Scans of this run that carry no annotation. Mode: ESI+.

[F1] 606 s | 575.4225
575.422[100]
573.880[2]
573.489[6]
573.376[6]
339.323[3]
323.293[2]
293.164[2]
237.142[9]
175.131[4]
117.090[3]

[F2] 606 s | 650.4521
648.482[46]
647.478[100]
631.482[15]
429.281[11]
371.234[14]
353.264[25]
279.230[25]
157.121[42]
147.115[10]
99.080[12]

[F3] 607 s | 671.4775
671.478[100]
669.456[1]
376.247[1]
375.246[4]
335.215[1]
333.197[1]
320.225[1]
319.221[5]
117.089[1]

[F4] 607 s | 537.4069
537.406[100]
535.392[20]
282.277[2]
256.156[1]
255.153[8]
249.059[1]
247.043[1]
209.027[1]
207.012[1]
197.113[1]

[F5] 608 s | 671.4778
671.477[100]
669.462[2]
668.437[1]
376.244[1]
375.247[5]
333.201[1]
320.226[1]
319.220[5]
175.131[1]
117.092[1]

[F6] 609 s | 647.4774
647.478[100]
645.462[34]
644.425[2]
626.472[2]
392.245[2]
391.240[6]
389.227[3]
335.216[10]
333.199[3]
313.270[2]

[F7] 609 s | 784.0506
782.466[9]
781.507[9]
781.173[14]
780.833[15]
597.481[17]
185.074[19]
184.071[100]
175.130[11]
117.090[16]
115.075[12]

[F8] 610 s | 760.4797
760.480[79]
717.438[45]
620.467[39]
619.463[91]
617.507[31]
601.511[48]
597.482[57]
184.071[41]
164.007[100]
120.965[37]

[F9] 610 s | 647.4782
647.479[100]
645.464[99]
644.756[14]
644.424[15]
644.085[10]
337.268[8]
335.259[8]
335.215[9]
333.198[8]
117.090[9]

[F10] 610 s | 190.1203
190.123[13]
174.090[27]
173.082[8]
160.075[24]
148.075[12]
146.091[17]
146.059[10]
145.087[100]
144.077[16]
134.060[9]

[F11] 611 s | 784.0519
782.465[21]
781.839[18]
781.507[36]
781.172[49]
780.836[38]
597.481[29]
185.076[15]
184.072[100]
117.091[16]
115.075[21]

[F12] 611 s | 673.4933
673.494[100]
671.945[2]
671.477[38]
670.465[4]
391.243[4]
375.247[1]
339.285[2]
335.216[11]
309.276[2]
117.089[2]

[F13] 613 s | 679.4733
676.518[52]
676.441[25]
487.321[23]
429.280[32]
371.236[26]
175.130[23]
157.120[100]
117.089[20]
115.075[27]
99.079[32]

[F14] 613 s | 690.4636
690.464[100]
688.953[2]
688.456[4]
688.109[2]
687.961[1]
687.455[4]
597.476[2]
309.276[1]
177.118[1]
157.121[6]

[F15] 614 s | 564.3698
564.368[100]
561.364[4]
310.291[4]
309.277[16]
297.276[4]
282.274[5]
117.089[3]

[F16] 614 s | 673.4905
673.492[32]
671.936[4]
671.478[100]
574.487[7]
573.484[18]
335.215[10]
317.244[4]
313.273[4]
261.219[8]
157.122[4]

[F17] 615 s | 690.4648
690.465[100]
688.960[3]
688.456[4]
687.460[2]
371.238[1]
215.166[2]
177.116[1]
157.122[4]
117.089[1]
99.080[1]

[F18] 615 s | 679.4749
676.450[17]
429.278[27]
411.266[15]
371.236[19]
215.164[20]
175.130[13]
157.122[100]
117.089[23]
115.075[26]
99.081[19]

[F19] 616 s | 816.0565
816.055[100]
814.546[27]
813.557[2]
798.558[2]
447.291[2]
233.173[3]
186.123[3]
184.072[22]
175.131[5]
117.091[5]

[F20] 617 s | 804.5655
505.332[9]
447.290[8]
389.251[9]
233.173[20]
186.123[10]
185.076[10]
184.072[100]
175.132[31]
117.090[38]
115.075[17]

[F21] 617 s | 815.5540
815.555[100]
814.042[2]
813.552[3]
389.248[2]
233.174[2]
186.122[2]
184.072[16]
175.132[4]
117.091[5]
115.075[2]

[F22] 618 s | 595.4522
595.452[100]
593.435[14]
314.201[1]
313.197[5]
255.152[1]
117.093[1]

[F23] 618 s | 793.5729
233.174[11]
184.072[100]
175.132[24]
166.127[5]
157.122[8]
137.107[7]
117.091[26]
115.075[10]
108.086[19]
99.080[6]

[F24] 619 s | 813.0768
737.499[22]
505.335[26]
447.289[23]
389.251[25]
233.174[38]
186.123[40]
184.073[100]
175.133[64]
117.090[69]
115.075[40]

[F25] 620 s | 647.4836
647.484[100]
645.936[11]
645.440[17]
644.935[2]
644.429[3]
391.245[3]
337.234[2]
336.221[2]
335.218[10]
313.272[3]

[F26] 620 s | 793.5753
615.496[7]
233.174[17]
184.073[100]
175.133[24]
157.122[11]
137.106[8]
117.091[33]
115.075[16]
108.086[15]
99.080[9]

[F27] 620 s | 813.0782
621.418[25]
505.331[27]
447.290[34]
389.253[30]
233.174[42]
186.123[37]
184.073[100]
175.133[56]
117.091[56]
115.075[41]

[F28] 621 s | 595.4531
595.452[100]
593.892[12]
593.393[19]
314.195[2]
313.196[9]
309.278[1]
255.155[1]
175.133[2]
117.091[2]
115.075[1]

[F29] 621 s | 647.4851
647.484[100]
645.938[14]
645.438[21]
644.931[2]
644.431[3]
629.495[2]
628.496[5]
391.244[3]
335.219[8]
313.273[2]

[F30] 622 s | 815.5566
815.557[100]
814.045[12]
813.546[15]
447.292[2]
233.173[2]
186.123[2]
184.073[8]
175.132[2]
117.090[3]
115.076[2]

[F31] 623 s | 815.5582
815.558[100]
814.045[12]
813.544[12]
573.489[3]
233.174[2]
186.125[2]
184.074[15]
175.133[4]
117.091[4]
115.076[3]

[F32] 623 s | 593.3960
593.395[100]
591.401[4]
325.270[2]
310.289[4]
309.278[9]
175.137[3]
133.101[2]
117.093[4]
109.102[2]
81.069[3]

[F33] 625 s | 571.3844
571.381[100]
569.409[2]
550.874[2]
313.272[2]
313.192[1]
310.285[3]
309.280[6]
261.225[2]
157.124[2]
117.091[2]

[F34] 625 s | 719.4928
719.492[100]
717.989[7]
717.481[8]
716.991[3]
716.489[3]
164.008[1]
157.123[6]
117.091[2]
115.076[2]
99.081[1]

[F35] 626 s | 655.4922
655.493[100]
653.930[2]
653.763[3]
653.496[21]
653.430[7]
375.252[3]
337.276[2]
319.225[4]
309.281[2]
117.092[2]

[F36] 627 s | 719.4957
719.493[100]
717.988[2]
717.480[3]
716.477[1]
429.280[1]
215.163[1]
177.118[2]
157.123[5]
117.091[2]
115.076[1]

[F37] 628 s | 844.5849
844.584[100]
843.069[4]
842.603[10]
841.604[12]
600.509[3]
599.505[7]
233.175[2]
186.125[3]
175.134[4]
117.092[5]

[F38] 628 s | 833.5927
830.063[40]
670.600[38]
652.591[81]
634.580[56]
389.253[30]
233.175[42]
186.125[32]
175.134[95]
117.092[100]
115.076[56]

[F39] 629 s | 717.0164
715.481[36]
713.486[54]
617.510[31]
616.505[86]
615.500[100]
598.494[36]
597.490[43]
175.132[34]
157.123[48]
117.092[59]

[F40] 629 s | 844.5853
844.585[100]
843.072[6]
842.581[8]
841.604[9]
599.509[3]
233.176[2]
186.125[2]
175.134[3]
157.104[2]
117.092[4]

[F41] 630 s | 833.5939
505.337[25]
447.296[28]
389.253[30]
387.239[23]
233.175[50]
186.125[33]
175.134[85]
157.105[28]
117.092[100]
115.076[74]

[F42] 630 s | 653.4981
653.491[100]
651.950[1]
651.486[6]
650.452[1]
373.239[1]
371.242[3]
319.228[1]
317.210[1]
309.282[4]
117.091[1]

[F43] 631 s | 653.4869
653.489[100]
651.941[1]
651.486[3]
651.442[3]
650.448[2]
373.242[2]
371.242[2]
318.216[1]
317.211[3]
309.280[3]

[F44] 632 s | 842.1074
679.462[43]
505.339[43]
447.296[51]
389.253[45]
233.176[67]
186.125[65]
175.134[93]
157.104[38]
117.092[100]
115.076[69]

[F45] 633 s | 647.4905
647.490[100]
645.477[7]
644.940[4]
644.434[5]
391.245[4]
337.277[7]
335.221[13]
313.277[3]
309.281[4]
277.219[3]

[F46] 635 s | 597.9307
596.411[20]
595.914[69]
595.411[100]
594.908[94]
594.730[16]
594.406[69]
310.284[21]
309.281[83]
175.131[14]
117.089[13]

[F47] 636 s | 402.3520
402.352[56]
191.109[5]
178.096[9]
177.092[73]
163.077[8]
150.068[16]
149.060[6]
138.068[42]
137.061[100]
136.053[34]

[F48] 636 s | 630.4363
630.436[100]
614.490[6]
613.487[15]
351.253[8]
337.276[22]
309.281[9]
277.218[43]
249.223[5]
151.113[14]
147.119[6]

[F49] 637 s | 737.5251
735.471[16]
637.485[23]
598.495[16]
597.492[45]
306.281[74]
305.269[21]
304.265[100]
157.124[49]
117.092[16]
99.081[15]

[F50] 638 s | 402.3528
402.352[42]
191.108[5]
178.096[9]
177.092[73]
163.077[10]
150.068[14]
138.068[41]
137.061[100]
136.053[31]
121.066[5]

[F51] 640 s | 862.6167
859.090[24]
601.522[22]
599.509[40]
233.177[59]
186.125[32]
175.135[87]
157.123[22]
157.106[23]
117.092[100]
115.077[73]

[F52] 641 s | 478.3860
432.359[28]
431.358[72]
207.104[21]
193.088[14]
191.109[18]
189.094[23]
179.074[16]
167.072[100]
165.057[14]
151.077[67]

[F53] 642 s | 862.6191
600.513[26]
599.509[44]
445.284[25]
389.255[27]
387.240[26]
233.177[49]
186.126[34]
175.135[82]
117.093[100]
115.077[71]

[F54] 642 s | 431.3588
429.379[13]
205.125[18]
191.108[20]
177.094[24]
167.073[48]
165.093[100]
165.058[14]
163.114[15]
151.078[26]
149.098[13]

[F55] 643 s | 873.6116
873.612[100]
872.100[6]
871.600[7]
389.256[1]
233.177[2]
186.126[3]
175.136[3]
157.106[2]
117.093[4]
115.077[2]

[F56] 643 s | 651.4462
651.445[100]
649.105[4]
648.771[9]
648.439[15]
648.104[8]
309.283[14]
261.223[4]
175.136[4]
117.093[5]
115.074[4]

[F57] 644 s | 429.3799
429.382[14]
219.141[11]
205.126[16]
191.110[19]
177.094[21]
167.072[20]
166.097[13]
165.094[100]
163.114[19]
149.098[15]

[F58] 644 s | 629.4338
629.434[100]
375.259[2]
335.265[3]
319.229[3]
314.284[1]
313.279[5]
310.287[3]
309.285[8]
261.225[2]
115.078[1]

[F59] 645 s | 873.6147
873.615[100]
872.103[3]
871.602[4]
575.513[4]
447.300[2]
233.178[2]
215.149[2]
186.127[3]
175.136[4]
117.092[3]

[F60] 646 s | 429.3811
429.380[15]
219.142[8]
205.127[15]
191.110[19]
177.094[22]
167.074[13]
166.098[10]
165.094[100]
163.115[20]
149.098[13]

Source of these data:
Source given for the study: food metagenome
Mass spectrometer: maXis
This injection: material: soylent; method: dilution 1x
Data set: GFOP - subsets - Qemistree
Repository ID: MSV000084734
